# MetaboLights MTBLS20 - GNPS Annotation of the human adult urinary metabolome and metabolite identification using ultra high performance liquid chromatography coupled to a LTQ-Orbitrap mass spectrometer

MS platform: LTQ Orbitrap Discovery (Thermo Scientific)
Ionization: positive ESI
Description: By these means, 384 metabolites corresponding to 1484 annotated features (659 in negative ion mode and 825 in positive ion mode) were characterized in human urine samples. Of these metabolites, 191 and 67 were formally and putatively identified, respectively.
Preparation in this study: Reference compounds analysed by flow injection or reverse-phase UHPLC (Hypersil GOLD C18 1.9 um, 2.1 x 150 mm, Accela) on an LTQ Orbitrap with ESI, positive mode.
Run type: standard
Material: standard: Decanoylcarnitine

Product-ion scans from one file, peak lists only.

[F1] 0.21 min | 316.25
peaks = [(155.14, 115), (189.13, 56), (257.17, 999)]

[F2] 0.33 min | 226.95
peaks = [(80.52, 50), (90.98, 665), (158.96, 999), (189.12, 100)]

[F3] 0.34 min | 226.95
peaks = [(90.98, 643), (158.96, 999), (189.12, 105), (189.15, 57), (201.32, 40)]

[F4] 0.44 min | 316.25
peaks = [(86.04, 65), (86.07, 60), (165.47, 93), (169.86, 75), (189.06, 73), (189.12, 426), (193.65, 153), (193.72, 67), (258.18, 425), (259.18, 999)]

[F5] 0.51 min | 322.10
peaks = [(80.52, 283), (169.86, 314), (189.06, 105), (189.12, 548), (193.64, 286), (193.72, 106), (201.30, 99), (201.32, 387), (201.40, 106), (322.09, 999)]

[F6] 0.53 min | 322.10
peaks = [(80.53, 317), (136.75, 107), (169.86, 162), (189.06, 97), (189.12, 503), (193.64, 150), (201.24, 117), (201.32, 355), (304.02, 105), (322.10, 999)]

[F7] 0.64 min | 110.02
peaks = [(68.99, 146), (78.00, 77), (80.52, 70), (83.00, 341), (89.51, 999), (98.51, 126)]

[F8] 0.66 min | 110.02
peaks = [(68.99, 143), (78.00, 85), (80.52, 45), (83.00, 353), (89.51, 999), (98.51, 112)]

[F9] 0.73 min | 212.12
peaks = [(80.52, 279), (119.06, 146), (165.47, 116), (169.85, 256), (189.12, 492), (189.18, 94), (195.09, 148), (201.24, 106), (201.32, 230), (212.12, 999)]

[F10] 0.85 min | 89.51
peaks = [(68.99, 271), (78.00, 209), (80.51, 182), (80.52, 330), (80.52, 165), (83.00, 999), (86.04, 228), (86.06, 323), (86.09, 208), (89.51, 655)]

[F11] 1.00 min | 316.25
peaks = [(80.52, 49), (155.14, 110), (169.86, 42), (189.12, 114), (201.31, 68), (257.17, 999)]

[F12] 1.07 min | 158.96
peaks = [(64.94, 46), (80.52, 247), (86.04, 98), (86.05, 46), (86.06, 111), (86.09, 62), (90.98, 999), (115.13, 88), (135.12, 61)]

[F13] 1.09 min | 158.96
peaks = [(67.32, 48), (70.03, 42), (80.52, 82), (80.52, 127), (80.53, 185), (86.04, 54), (86.07, 47), (90.98, 999), (136.75, 54), (154.58, 53)]

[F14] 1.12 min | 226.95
peaks = [(80.52, 301), (86.04, 124), (86.06, 182), (86.09, 132), (90.98, 683), (158.96, 999), (169.86, 184), (189.12, 512), (193.64, 229), (201.32, 391)]

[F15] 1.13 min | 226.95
peaks = [(80.52, 395), (90.98, 616), (158.96, 999), (169.85, 195), (189.11, 627), (189.14, 488), (193.64, 199), (193.72, 111), (201.32, 257), (201.40, 126)]

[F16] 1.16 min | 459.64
peaks = [(189.12, 999), (193.64, 270), (193.72, 208), (201.31, 344), (304.03, 219), (316.72, 232), (316.75, 250), (322.08, 880), (337.69, 459), (397.18, 268)]

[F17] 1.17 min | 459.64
peaks = [(136.75, 105), (165.47, 161), (189.12, 521), (193.64, 185), (201.31, 156), (316.74, 174), (322.09, 999), (337.69, 210), (397.06, 119), (459.64, 211)]

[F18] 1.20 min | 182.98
peaks = [(80.52, 434), (84.42, 76), (86.06, 74), (86.09, 111), (97.97, 216), (115.13, 76), (136.75, 116), (141.96, 999), (169.86, 346), (176.48, 122)]

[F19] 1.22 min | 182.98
peaks = [(80.52, 194), (80.53, 108), (86.06, 125), (86.09, 150), (97.97, 219), (115.12, 86), (136.75, 116), (138.33, 96), (141.96, 999), (176.50, 95)]

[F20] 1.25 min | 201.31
peaks = [(80.52, 398), (80.52, 402), (86.06, 224), (165.48, 165), (169.86, 270), (189.12, 999), (189.18, 166), (193.64, 188), (201.30, 237), (201.32, 280)]

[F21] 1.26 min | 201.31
peaks = [(80.52, 292), (80.52, 192), (165.47, 250), (169.85, 190), (189.12, 999), (189.15, 448), (189.19, 190), (193.64, 255), (193.72, 153), (201.31, 193)]

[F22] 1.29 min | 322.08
peaks = [(80.52, 356), (80.52, 484), (86.06, 193), (169.85, 389), (189.12, 884), (193.64, 224), (201.32, 539), (304.02, 222), (322.08, 999), (322.11, 232)]

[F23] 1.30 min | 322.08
peaks = [(80.52, 687), (165.47, 178), (173.89, 171), (189.06, 163), (189.12, 997), (189.19, 175), (201.31, 354), (316.80, 561), (322.09, 999), (322.14, 317)]

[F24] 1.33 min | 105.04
peaks = [(53.76, 88), (79.19, 78), (80.52, 999), (86.04, 102), (86.06, 300), (86.07, 114), (86.08, 84), (86.08, 228), (86.09, 85), (90.50, 98)]

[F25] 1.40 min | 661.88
peaks = [(189.12, 527), (193.64, 112), (201.31, 217), (215.63, 101), (225.17, 94), (316.79, 217), (322.08, 999), (459.62, 169), (643.22, 129), (661.88, 229)]

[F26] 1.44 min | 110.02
peaks = [(68.99, 140), (78.00, 71), (80.52, 42), (83.00, 373), (89.51, 999), (98.51, 138)]

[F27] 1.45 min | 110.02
peaks = [(68.99, 147), (78.00, 76), (80.52, 71), (83.00, 369), (89.51, 999), (98.51, 145)]

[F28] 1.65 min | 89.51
peaks = [(58.65, 90), (68.99, 294), (76.00, 97), (78.00, 186), (80.52, 819), (83.00, 999), (86.04, 132), (86.06, 138), (86.09, 137), (89.51, 679)]

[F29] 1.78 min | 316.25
peaks = [(80.52, 76), (155.14, 19), (169.86, 38), (189.13, 88), (193.64, 24), (201.30, 19), (201.32, 25), (257.17, 258), (304.04, 17), (316.25, 999)]

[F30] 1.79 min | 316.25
peaks = [(80.52, 72), (80.52, 176), (86.04, 67), (86.06, 72), (155.14, 113), (169.86, 59), (189.12, 296), (189.18, 61), (215.59, 64), (257.17, 999)]

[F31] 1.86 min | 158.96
peaks = [(64.23, 66), (80.51, 101), (80.52, 537), (84.42, 66), (86.04, 171), (86.06, 217), (86.08, 136), (90.98, 999), (138.33, 93), (154.59, 79)]

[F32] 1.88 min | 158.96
peaks = [(58.65, 70), (67.32, 61), (80.52, 114), (80.52, 277), (86.06, 120), (86.09, 146), (90.98, 999), (97.81, 63), (136.75, 111), (146.12, 88)]

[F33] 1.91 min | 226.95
peaks = [(80.52, 201), (80.52, 170), (90.98, 684), (158.96, 999), (165.47, 202), (169.86, 393), (189.12, 594), (193.64, 165), (201.23, 158), (201.31, 342)]

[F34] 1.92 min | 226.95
peaks = [(80.52, 297), (86.04, 177), (86.06, 191), (90.98, 570), (158.96, 999), (169.86, 223), (189.10, 472), (189.13, 798), (193.71, 146), (201.32, 329)]

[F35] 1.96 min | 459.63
peaks = [(169.86, 368), (176.48, 213), (189.12, 999), (193.64, 443), (304.01, 320), (316.79, 321), (322.09, 520), (322.14, 201), (397.08, 478), (459.64, 527)]
